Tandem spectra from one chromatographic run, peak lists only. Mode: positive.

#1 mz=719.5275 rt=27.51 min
203.0715 | 11.1
371.2594 | 100.0
372.2628 | 26.7
373.2595 | 6.5

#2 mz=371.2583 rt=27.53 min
153.0890 | 2.9
202.0638 | 27.5
203.0715 | 100.0
204.0749 | 9.0
205.0678 | 4.3
371.2595 | 38.4

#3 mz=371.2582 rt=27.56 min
153.0890 | 2.8
202.0637 | 27.9
203.0715 | 100.0
204.0748 | 8.9
205.0678 | 4.3
371.2597 | 36.8

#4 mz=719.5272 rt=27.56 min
203.0715 | 16.6
371.2595 | 100.0
372.2628 | 36.7
373.2595 | 9.1

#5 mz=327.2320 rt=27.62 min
70.9949 | 4.0
71.0856 | 3.5
81.0693 | 2.7
120.0452 | 4.3
128.0540 | 3.9
129.0559 | 2.4
130.0287 | 3.6
137.0060 | 2.5
158.0373 | 3.1
159.0456 | 100.0
160.0480 | 5.2
161.0398 | 6.6
172.0442 | 3.3
178.0321 | 8.3
189.0490 | 2.5
190.0323 | 67.5
191.0364 | 10.8
219.0349 | 2.3
221.0752 | 5.5
222.0223 | 6.3
234.0034 | 15.9
235.0103 | 3.1
246.0032 | 3.1
263.0808 | 3.5
264.0843 | 2.5
307.0539 | 45.7
308.0567 | 13.9
309.0480 | 4.8
309.0698 | 6.8
309.1945 | 2.5
310.0733 | 3.4
327.2330 | 13.4

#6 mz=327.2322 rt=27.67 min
70.9949 | 3.6
81.0699 | 2.7
85.1012 | 3.5
97.1030 | 2.7
100.0216 | 2.8
120.0450 | 7.5
128.0533 | 7.7
130.0299 | 3.3
146.0298 | 4.3
158.0381 | 5.7
159.0452 | 76.7
160.0485 | 5.9
161.0413 | 5.8
172.0414 | 4.4
174.0552 | 3.4
178.0331 | 20.0
179.0356 | 6.7
189.0477 | 2.5
190.0322 | 100.0
191.0358 | 15.2
192.0286 | 6.7
204.0118 | 4.5
220.0671 | 3.1
221.0774 | 3.5
222.0234 | 5.8
234.0044 | 40.1
236.0006 | 4.2
263.0818 | 7.7
264.0853 | 3.6
279.0604 | 2.7
283.2052 | 2.7
307.0542 | 52.8
308.0576 | 16.6
309.0522 | 7.6
309.0688 | 10.1
327.2328 | 14.8

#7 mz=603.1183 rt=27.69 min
175.0868 | 72.7
176.0902 | 7.0
178.0328 | 4.0
187.0870 | 6.4
188.0168 | 2.6
189.0490 | 3.3
190.0325 | 67.6
191.0355 | 8.0
192.0277 | 2.8
206.0275 | 7.9
219.0589 | 16.0
220.0624 | 2.1
220.0908 | 2.7
221.0746 | 91.8
222.0053 | 2.0
222.0776 | 13.6
223.0706 | 3.7
227.0283 | 2.9
304.0670 | 3.5
307.0542 | 3.3
325.0639 | 2.3
331.0548 | 6.3
337.0641 | 3.1
349.0650 | 23.7
350.0687 | 8.8
363.0252 | 3.7
365.0417 | 21.3
366.0460 | 5.2
381.0370 | 9.7
382.0394 | 2.5
383.0523 | 100.0
384.0558 | 21.9
385.0492 | 8.9
386.0501 | 2.1
576.1039 | 4.5

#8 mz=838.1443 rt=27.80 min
307.0540 | 36.1
308.0573 | 6.8
325.0645 | 100.0
326.0678 | 20.8
327.0641 | 5.3
371.2595 | 2.7
377.0416 | 4.5
395.0529 | 11.4
396.0557 | 3.1
496.0792 | 6.8
514.0897 | 20.6
515.0931 | 6.5
516.0904 | 2.5

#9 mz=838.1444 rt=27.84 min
307.0540 | 35.5
308.0573 | 7.7
325.0647 | 100.0
326.0679 | 19.5
327.0633 | 5.5
377.0417 | 4.8
395.0522 | 12.7
396.0560 | 3.5
496.0789 | 7.2
497.0822 | 2.3
514.0897 | 22.2
515.0934 | 7.5
516.0898 | 2.8

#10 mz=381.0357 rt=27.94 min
120.0448 | 2.8
137.0061 | 4.1
190.0323 | 9.8
202.0323 | 10.6
211.0867 | 2.6
217.0433 | 41.4
218.0466 | 6.1
227.0278 | 2.3
233.0201 | 2.3
234.0046 | 100.0
235.0075 | 14.1
236.0008 | 9.1
261.9996 | 8.1
263.0031 | 2.0
300.0519 | 2.1
307.0540 | 5.9
319.0538 | 2.1
321.0697 | 9.7
322.0719 | 2.2
353.0413 | 4.1
381.0365 | 73.1

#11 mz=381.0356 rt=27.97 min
82.9949 | 2.1
120.0443 | 3.3
137.0057 | 5.0
190.0325 | 8.0
191.0390 | 2.0
202.0326 | 12.0
217.0436 | 43.4
218.0466 | 4.2
219.0393 | 2.5
227.0277 | 4.3
234.0045 | 100.0
235.0077 | 14.5
236.0005 | 8.2
261.9993 | 8.0
300.0518 | 3.2
307.0549 | 7.0
319.0547 | 3.0
321.0699 | 10.5
322.0722 | 2.1
353.0421 | 6.0
381.0365 | 72.8

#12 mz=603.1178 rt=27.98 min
175.0869 | 87.7
176.0904 | 9.6
178.0323 | 14.7
187.0872 | 9.6
188.0169 | 14.0
190.0325 | 82.0
191.0358 | 10.5
192.0285 | 3.7
206.0276 | 28.6
207.0305 | 3.3
219.0589 | 10.5
221.0746 | 100.0
222.0052 | 3.1
222.0779 | 14.1
223.0713 | 4.7
246.0045 | 6.7
248.0197 | 2.0
289.0464 | 3.2
307.0539 | 3.1
325.0648 | 3.1
331.0542 | 3.3
349.0643 | 12.7
350.0688 | 3.3
365.0419 | 9.8
366.0447 | 2.5
381.0364 | 3.5
383.0523 | 40.0
384.0553 | 9.4
385.0506 | 3.5
431.0907 | 2.2
468.0870 | 3.3

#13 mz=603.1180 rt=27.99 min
175.0869 | 90.1
176.0901 | 11.0
178.0322 | 12.9
187.0869 | 10.4
188.0170 | 11.0
190.0325 | 80.3
191.0356 | 10.1
192.0283 | 3.9
206.0274 | 24.7
207.0306 | 3.0
219.0592 | 5.6
221.0747 | 100.0
222.0779 | 13.7
223.0704 | 4.7
246.0045 | 4.2
331.0535 | 4.0
337.0637 | 2.2
349.0641 | 14.4
350.0692 | 4.3
365.0418 | 10.9
366.0448 | 2.5
381.0374 | 4.4
383.0523 | 49.7
384.0556 | 12.0
385.0495 | 5.5
468.0883 | 2.2

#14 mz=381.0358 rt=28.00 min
120.0445 | 4.1
137.0063 | 4.9
178.0320 | 2.6
190.0325 | 10.2
191.0388 | 2.9
202.0326 | 11.5
217.0431 | 41.6
218.0464 | 5.7
227.0279 | 17.8
228.0312 | 2.4
234.0045 | 100.0
235.0079 | 13.2
236.0007 | 7.8
236.0192 | 3.7
242.0633 | 2.1
262.0000 | 10.4
300.0507 | 2.7
307.0540 | 5.8
319.0545 | 3.0
321.0692 | 11.7
322.0726 | 2.8
353.0423 | 4.8
363.0252 | 2.2
381.0368 | 71.3

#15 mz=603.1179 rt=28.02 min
175.0868 | 100.0
176.0900 | 10.4
178.0322 | 9.4
187.0872 | 9.9
188.0168 | 7.0
190.0324 | 83.0
191.0359 | 9.9
192.0283 | 3.8
206.0273 | 17.1
221.0746 | 99.9
222.0040 | 2.1
222.0776 | 13.7
223.0707 | 3.8
227.0278 | 3.1
246.0045 | 2.2
263.2043 | 2.9
304.0666 | 3.4
331.0542 | 7.0
337.0641 | 2.3
349.0647 | 22.7
350.0695 | 6.3
363.0265 | 2.2
365.0419 | 16.6
366.0453 | 4.6
381.0365 | 6.9
383.0522 | 75.2
384.0555 | 18.2
385.0495 | 7.8

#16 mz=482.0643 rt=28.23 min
203.0403 | 2.2
229.0198 | 3.4
230.0274 | 6.6
234.0046 | 6.3
235.0120 | 4.6
261.9995 | 16.5
263.0049 | 3.8
304.0339 | 100.0
305.0375 | 18.4
306.0305 | 9.3
480.3663 | 2.3
482.0672 | 12.0

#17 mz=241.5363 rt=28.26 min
120.0448 | 2.7
175.0874 | 3.1
178.0323 | 100.0
179.0388 | 23.2
180.0285 | 5.6
180.0420 | 2.6
190.0327 | 4.3
191.0397 | 5.7
202.0323 | 6.5
203.0401 | 12.0
229.0197 | 17.5
230.0271 | 43.3
231.0307 | 6.4
232.0238 | 2.4
234.0046 | 19.8
235.0117 | 19.8
236.0139 | 2.3

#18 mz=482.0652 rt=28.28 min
203.0403 | 2.1
229.0200 | 3.1
230.0271 | 7.0
234.0047 | 6.5
235.0119 | 3.6
261.9993 | 16.9
263.0046 | 3.9
304.0337 | 100.0
305.0370 | 17.9
306.0303 | 9.1
480.3663 | 3.5
482.0664 | 11.1

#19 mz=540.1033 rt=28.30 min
120.0453 | 13.6
190.0320 | 25.2
222.0039 | 6.5
222.0229 | 7.4
263.2039 | 9.0
275.0318 | 9.0
284.0202 | 7.7
288.0396 | 18.5
289.0452 | 5.5
291.9917 | 6.7
298.0893 | 6.5
299.0970 | 11.6
307.0534 | 24.0
309.0689 | 17.8
319.0552 | 9.3
325.0658 | 17.4
327.2333 | 10.6
337.0646 | 9.8
349.0635 | 14.6
363.0285 | 9.4
363.0798 | 11.0
364.0827 | 5.5
379.0576 | 6.6
386.0960 | 9.0
390.0495 | 10.0
391.0584 | 9.3
403.0575 | 100.0
404.0608 | 25.8
405.0625 | 8.1
411.0293 | 42.7
412.0317 | 8.2
421.0671 | 8.8
504.0818 | 6.3
522.0941 | 22.3
523.0975 | 7.2
540.1052 | 14.1

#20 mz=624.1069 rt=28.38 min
190.0323 | 14.6
202.0865 | 3.1
234.0044 | 2.5
246.0046 | 3.6
246.0592 | 2.5
301.0592 | 2.4
344.0240 | 2.9
423.0292 | 4.8
429.0732 | 8.4
430.0799 | 7.3
463.0608 | 100.0
464.0637 | 20.8
465.0585 | 4.4
475.0612 | 2.4
477.0038 | 2.6
491.0560 | 11.5
492.0587 | 2.8
572.1113 | 2.0
590.1201 | 4.2
606.0977 | 7.6
607.1005 | 2.6
624.1079 | 5.2

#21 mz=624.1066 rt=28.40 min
150.0551 | 3.0
184.0759 | 3.8
190.0324 | 17.7
202.0865 | 5.7
234.0042 | 4.3
246.0048 | 5.7
246.0583 | 3.2
301.0589 | 4.4
344.0237 | 2.8
377.0413 | 2.8
385.1004 | 3.1
401.0953 | 2.8
415.0575 | 3.5
423.0293 | 9.7
424.0327 | 2.7
429.0730 | 8.9
430.0796 | 6.9
433.0683 | 3.1
434.0755 | 3.9
453.0730 | 2.7
463.0605 | 100.0
464.0633 | 20.4
465.0584 | 4.4
471.0833 | 2.7
475.0604 | 6.5
477.0036 | 3.3
487.0605 | 3.8
491.0557 | 12.5
492.0584 | 2.6
572.1099 | 5.4
590.1203 | 6.5
591.1236 | 3.3
606.0980 | 16.3
607.1011 | 7.2
608.0963 | 3.4
624.1085 | 10.5

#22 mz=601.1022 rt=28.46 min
175.0867 | 15.1
178.0323 | 8.1
188.0168 | 5.5
190.0323 | 14.0
206.0272 | 12.7
219.0588 | 100.0
220.0620 | 12.8
221.0550 | 4.5
221.0744 | 16.7
289.0471 | 4.2
383.0519 | 3.8
468.0868 | 3.3
568.1359 | 2.3

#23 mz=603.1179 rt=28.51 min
100.0218 | 2.2
128.9828 | 6.9
175.0867 | 91.7
176.0901 | 12.3
178.0322 | 22.3
179.0355 | 2.4
187.0869 | 10.3
188.0166 | 17.6
189.0198 | 2.6
190.0323 | 83.0
191.0356 | 9.8
192.0284 | 3.9
206.0272 | 44.3
207.0302 | 5.3
219.0589 | 69.6
220.0624 | 11.8
221.0745 | 100.0
222.0046 | 2.7
222.0777 | 13.4
223.0707 | 4.5
245.0745 | 9.3
248.0203 | 8.3
250.0356 | 2.3
277.0465 | 2.3
289.0468 | 30.9
290.0499 | 4.8
291.0429 | 2.2
349.0503 | 4.1
383.0522 | 11.3
384.0550 | 3.2
422.1000 | 3.9
426.0940 | 9.1
427.0969 | 2.4
468.0870 | 21.5
469.0905 | 5.3
470.0838 | 2.5

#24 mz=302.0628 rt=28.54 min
70.0652 | 2.2
71.0853 | 5.1
77.0055 | 14.4
85.1011 | 3.7
100.0219 | 4.4
120.0445 | 9.7
175.0867 | 50.5
176.0901 | 7.5
178.0324 | 55.9
179.0364 | 6.7
180.0284 | 2.7
180.0475 | 9.2
187.0868 | 10.7
188.0167 | 70.1
188.0933 | 2.4
189.0201 | 9.3
190.0324 | 72.4
191.0361 | 9.5
192.0285 | 4.0
206.0274 | 48.0
207.0310 | 6.2
208.0235 | 2.0
219.0593 | 17.8
220.0626 | 2.9
221.0749 | 15.5
245.0746 | 2.7
261.1889 | 19.0
262.1925 | 2.3
263.2043 | 100.0
264.2083 | 5.6
275.0310 | 3.1
279.0627 | 2.4
289.0464 | 19.0
290.0500 | 3.2

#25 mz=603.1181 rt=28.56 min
128.9830 | 4.6
175.0867 | 86.6
176.0900 | 10.7
178.0324 | 18.2
179.0358 | 2.1
187.0867 | 8.9
188.0167 | 14.6
190.0323 | 75.8
191.0356 | 9.3
192.0282 | 3.3
206.0272 | 34.9
207.0307 | 4.3
219.0590 | 21.8
220.0626 | 3.9
221.0745 | 100.0
222.0777 | 13.6
223.0705 | 4.5
245.0748 | 5.0
248.0202 | 5.4
289.0465 | 16.9
290.0500 | 2.4
349.0503 | 2.6
383.0523 | 10.4
384.0557 | 2.2
426.0944 | 4.4
468.0870 | 13.0
469.0907 | 2.8

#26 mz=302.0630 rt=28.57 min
71.0854 | 6.4
77.0054 | 15.4
85.1011 | 4.8
93.0006 | 2.7
100.0217 | 3.8
120.0443 | 7.0
175.0867 | 61.3
176.0902 | 8.3
178.0323 | 58.8
179.0361 | 8.1
180.0285 | 2.7
180.0482 | 6.4
187.0868 | 10.0
188.0168 | 72.7
189.0199 | 8.2
190.0122 | 4.1
190.0323 | 76.1
191.0359 | 9.3
192.0287 | 4.2
206.0272 | 52.5
207.0301 | 6.9
208.0230 | 2.3
217.1632 | 2.5
219.0590 | 12.0
220.0634 | 2.3
221.0745 | 17.2
222.0778 | 2.4
236.0202 | 2.1
261.1886 | 25.6
262.1921 | 4.5
263.2043 | 100.0
264.2069 | 4.3
275.0316 | 2.6
289.0471 | 16.0
290.0505 | 2.3

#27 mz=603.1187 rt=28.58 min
128.9830 | 3.5
175.0867 | 89.9
176.0902 | 10.5
178.0324 | 17.8
179.0351 | 2.1
187.0870 | 8.4
188.0168 | 13.3
190.0324 | 72.9
191.0357 | 9.8
192.0283 | 3.4
206.0273 | 37.5
207.0305 | 4.4
219.0592 | 18.0
220.0630 | 3.0
221.0746 | 100.0
222.0779 | 15.2
223.0708 | 4.6
245.0752 | 3.4
248.0197 | 3.7
289.0467 | 14.3
290.0504 | 2.4
325.0652 | 2.3
383.0521 | 9.4
391.1113 | 2.5
426.0951 | 3.8
431.0883 | 5.1
432.0924 | 3.1
468.0873 | 9.6
469.0900 | 2.6
550.1263 | 2.5
551.1301 | 2.1
568.1357 | 2.9
569.1393 | 3.6

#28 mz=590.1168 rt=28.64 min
73.0643 | 0.8
95.0861 | 0.8
178.0322 | 0.6
190.0327 | 1.4
237.0260 | 0.6
255.0955 | 0.6
268.1699 | 0.8
307.0551 | 1.5
325.0637 | 1.1
349.0638 | 1.4
355.0575 | 0.6
355.2288 | 0.6
383.0531 | 0.7
405.2109 | 1.9
409.1022 | 0.6
413.0930 | 3.3
414.0962 | 0.6
421.2076 | 0.7
427.0914 | 0.6
471.0815 | 1.0
546.1283 | 27.0
547.1296 | 9.5
548.1298 | 2.3
549.1262 | 0.9
556.1703 | 0.6
572.1078 | 1.6
574.1130 | 0.6
590.1188 | 100.0

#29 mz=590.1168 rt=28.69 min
178.0327 | 0.9
190.0325 | 1.2
288.0389 | 0.9
307.0551 | 1.2
325.0659 | 1.1
326.0709 | 0.6
347.0448 | 0.6
349.0639 | 0.6
397.1000 | 1.9
405.2119 | 0.9
413.0921 | 2.6
414.0952 | 0.7
415.1132 | 0.7
421.2062 | 0.7
470.0977 | 0.8
471.0819 | 0.9
472.0876 | 0.6
546.1284 | 27.8
547.1321 | 10.3
548.1277 | 3.1
572.1085 | 2.1
590.1186 | 100.0

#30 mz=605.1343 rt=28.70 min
100.0216 | 3.5
128.9829 | 24.7
175.0867 | 11.1
190.0325 | 18.5
206.0275 | 4.6
216.0486 | 3.6
219.0591 | 22.4
220.0652 | 7.8
221.0743 | 13.4
222.0043 | 8.8
245.0746 | 28.3
246.0783 | 4.3
247.0903 | 6.2
248.0200 | 26.3
249.0237 | 3.7
250.0361 | 6.4
277.0466 | 6.7
286.1014 | 6.1
289.0467 | 100.0
290.0496 | 16.4
291.0423 | 8.3
291.0613 | 5.7
298.1012 | 6.6
315.0622 | 5.4
332.0891 | 6.8
349.0504 | 13.7
379.0569 | 4.8
422.0996 | 21.1
423.1016 | 4.8
426.0942 | 14.0
427.0982 | 3.6
468.0873 | 93.4
469.0907 | 28.1
470.0851 | 17.0
471.0860 | 4.4
592.0823 | 4.1

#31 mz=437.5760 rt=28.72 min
120.0445 | 22.4
137.0058 | 21.7
178.0324 | 100.0
179.0357 | 12.9
180.0283 | 5.8
190.0323 | 65.4
191.0392 | 28.6
192.0436 | 3.6
206.0274 | 13.7
240.1387 | 7.6
258.1493 | 8.7
307.0542 | 3.6
325.0670 | 4.0
339.0698 | 6.0
340.0597 | 19.0
341.0608 | 3.6
343.0537 | 4.5
349.0652 | 6.8
352.0608 | 5.2
360.0486 | 9.4
361.0651 | 13.8
365.0417 | 3.7
366.0492 | 3.7
367.0572 | 8.6
369.0540 | 3.9
377.0421 | 39.0
378.0468 | 13.6
379.0569 | 5.4
417.1623 | 7.6
420.0676 | 7.9
429.0739 | 10.3
435.1732 | 3.4

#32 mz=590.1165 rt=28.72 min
73.0647 | 0.9
120.0444 | 0.8
178.0327 | 0.9
190.0317 | 1.8
222.0228 | 0.9
288.0391 | 2.8
289.0460 | 1.7
307.0547 | 3.2
325.0646 | 1.1
326.0699 | 1.1
327.0786 | 1.2
349.0635 | 1.6
379.0561 | 0.9
379.1027 | 0.9
397.1017 | 3.8
405.2100 | 1.0
413.0928 | 3.3
415.1104 | 1.6
417.0724 | 1.3
418.0762 | 1.8
419.0732 | 2.1
421.2075 | 1.0
427.0926 | 0.9
464.0549 | 0.9
470.0999 | 0.9
471.0825 | 1.9
537.1138 | 1.0
538.1110 | 1.5
546.1284 | 29.9
547.1310 | 9.3
548.1273 | 4.2
549.1290 | 1.2
555.1292 | 1.1
556.1163 | 1.3
572.1090 | 2.4
590.1181 | 100.0

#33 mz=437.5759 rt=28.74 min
120.0446 | 24.4
137.0056 | 23.4
178.0323 | 100.0
179.0354 | 11.5
180.0280 | 4.7
190.0324 | 56.9
191.0392 | 26.6
192.0284 | 3.2
192.0445 | 4.2
206.0274 | 11.3
258.1490 | 3.9
339.0703 | 6.8
340.0599 | 20.0
341.0602 | 3.6
343.0539 | 5.5
349.0647 | 9.5
352.0596 | 7.6
360.0481 | 11.0
361.0648 | 21.7
362.0661 | 3.7
367.0568 | 6.2
369.0531 | 5.3
377.0416 | 33.1
378.0468 | 11.4
379.0406 | 3.7
379.0554 | 5.3
420.0686 | 13.0
429.0739 | 16.6

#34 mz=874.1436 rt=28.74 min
190.0324 | 6.1
309.0699 | 12.3
365.0421 | 13.5
366.0457 | 3.5
377.0414 | 13.0
462.0914 | 12.8
463.0950 | 3.8
480.1017 | 15.1
481.1039 | 4.5
498.1125 | 16.3
499.1156 | 5.7
508.0973 | 5.6
550.0882 | 3.1
639.1150 | 3.2
651.1163 | 23.6
652.1198 | 9.9
653.1207 | 4.5
669.1266 | 100.0
670.1298 | 44.9
671.1275 | 17.3
672.1276 | 4.9
683.1065 | 9.8
684.1110 | 6.2
697.1223 | 30.0
698.1246 | 15.6
699.1235 | 5.9
719.0892 | 10.0
720.0943 | 4.7
737.0994 | 24.1
738.1016 | 14.7
739.1024 | 5.5
755.1072 | 3.7
830.1572 | 3.6
856.1363 | 8.8
857.1384 | 5.0
874.1464 | 61.0

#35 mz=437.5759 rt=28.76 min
120.0444 | 24.8
137.0057 | 25.2
178.0324 | 100.0
179.0356 | 11.8
180.0284 | 5.3
190.0323 | 58.5
191.0393 | 26.0
192.0450 | 3.8
206.0273 | 12.0
307.0537 | 4.7
339.0703 | 6.8
340.0598 | 23.3
341.0598 | 3.2
343.0539 | 5.1
349.0648 | 10.3
352.0594 | 8.0
360.0482 | 13.1
361.0648 | 21.4
362.0655 | 4.2
365.0419 | 3.4
367.0569 | 6.5
369.0545 | 6.1
377.0415 | 32.6
378.0467 | 11.9
379.0554 | 6.8
420.0684 | 14.5
429.0737 | 16.8
430.0741 | 3.2

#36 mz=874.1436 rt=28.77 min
190.0325 | 6.2
309.0696 | 11.3
365.0417 | 12.7
366.0446 | 3.7
377.0414 | 13.0
462.0916 | 12.2
463.0932 | 4.2
480.1018 | 12.2
481.1043 | 4.4
498.1122 | 15.7
499.1145 | 5.4
508.0971 | 4.2
532.0782 | 3.5
550.0897 | 3.3
651.1153 | 24.6
652.1189 | 12.3
653.1256 | 4.1
669.1268 | 100.0
670.1299 | 47.0
671.1284 | 16.3
672.1279 | 4.8
683.1061 | 11.1
684.1107 | 6.4
697.1222 | 32.2
698.1244 | 12.0
699.1205 | 4.8
719.0882 | 9.9
720.0911 | 5.5
737.0985 | 23.5
738.1035 | 13.8
739.1041 | 5.8
755.1077 | 3.3
830.1576 | 3.5
856.1365 | 9.2
857.1394 | 5.6
874.1467 | 57.0

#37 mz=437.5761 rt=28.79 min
120.0446 | 23.8
137.0058 | 24.2
178.0324 | 100.0
179.0356 | 12.4
180.0284 | 4.5
190.0324 | 59.4
191.0392 | 25.5
192.0446 | 3.3
206.0274 | 11.3
288.0383 | 3.6
307.0545 | 5.1
325.0661 | 3.1
339.0701 | 7.0
340.0598 | 21.7
341.0605 | 3.9
343.0538 | 5.3
349.0648 | 7.3
352.0595 | 8.7
360.0489 | 10.2
361.0649 | 18.6
362.0658 | 3.4
365.0415 | 3.1
367.0570 | 5.9
369.0531 | 6.4
377.0416 | 32.4
378.0465 | 10.4
379.0557 | 7.0
420.0684 | 12.6
429.0738 | 15.4

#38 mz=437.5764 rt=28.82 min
120.0445 | 23.8
137.0058 | 23.9
178.0324 | 100.0
179.0355 | 10.8
180.0286 | 3.6
190.0325 | 63.6
191.0397 | 27.8
192.0448 | 5.2
206.0274 | 15.2
246.0951 | 12.9
260.0376 | 4.0
288.0392 | 10.0
289.0440 | 4.4
306.1570 | 3.1
307.0534 | 10.4
325.0657 | 6.4
339.0695 | 3.5
340.0598 | 13.8
343.0538 | 3.6
349.0656 | 6.1
352.0590 | 4.2
360.0486 | 7.5
361.0649 | 13.3
362.0647 | 3.1
365.0413 | 3.3
366.0479 | 3.3
367.0569 | 9.1
369.0533 | 3.8
377.0416 | 40.3
378.0451 | 12.6
379.0551 | 6.9
420.0690 | 5.5
429.0744 | 8.9
435.1027 | 3.2

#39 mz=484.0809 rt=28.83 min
175.0867 | 56.1
176.0898 | 8.5
178.0318 | 3.7
187.0867 | 8.5
188.0923 | 2.3
190.0322 | 82.7
191.0348 | 9.0
192.0281 | 3.6
204.0479 | 5.3
206.0280 | 4.2
221.0744 | 37.0
222.0771 | 5.4
223.0704 | 2.2
230.0268 | 4.2
236.0196 | 2.8
246.0043 | 100.0
247.0076 | 11.6
248.0009 | 7.3
264.0151 | 51.5
265.0180 | 10.1
266.0106 | 5.2
305.0414 | 3.9
307.0538 | 3.2

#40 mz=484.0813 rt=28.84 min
175.0871 | 52.6
176.0903 | 7.6
178.0327 | 3.0
187.0868 | 8.9
190.0321 | 84.0
191.0359 | 9.6
192.0276 | 3.4
204.0467 | 5.1
206.0268 | 3.2
221.0746 | 35.7
222.0226 | 2.3
222.0775 | 5.6
223.0716 | 2.1
230.0270 | 8.2
236.0199 | 4.0
246.0042 | 100.0
247.0071 | 13.9
248.0006 | 9.0
264.0154 | 51.8
265.0175 | 9.6
266.0116 | 4.8
305.0407 | 4.0
307.0540 | 4.2
316.1732 | 2.2

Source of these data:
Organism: Pseudomonas aeruginosa
Instrument: maXis
Preparation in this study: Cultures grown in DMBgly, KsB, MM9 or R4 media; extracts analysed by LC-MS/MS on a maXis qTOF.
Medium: DMBgly
Strain: TUEPA
Dataset: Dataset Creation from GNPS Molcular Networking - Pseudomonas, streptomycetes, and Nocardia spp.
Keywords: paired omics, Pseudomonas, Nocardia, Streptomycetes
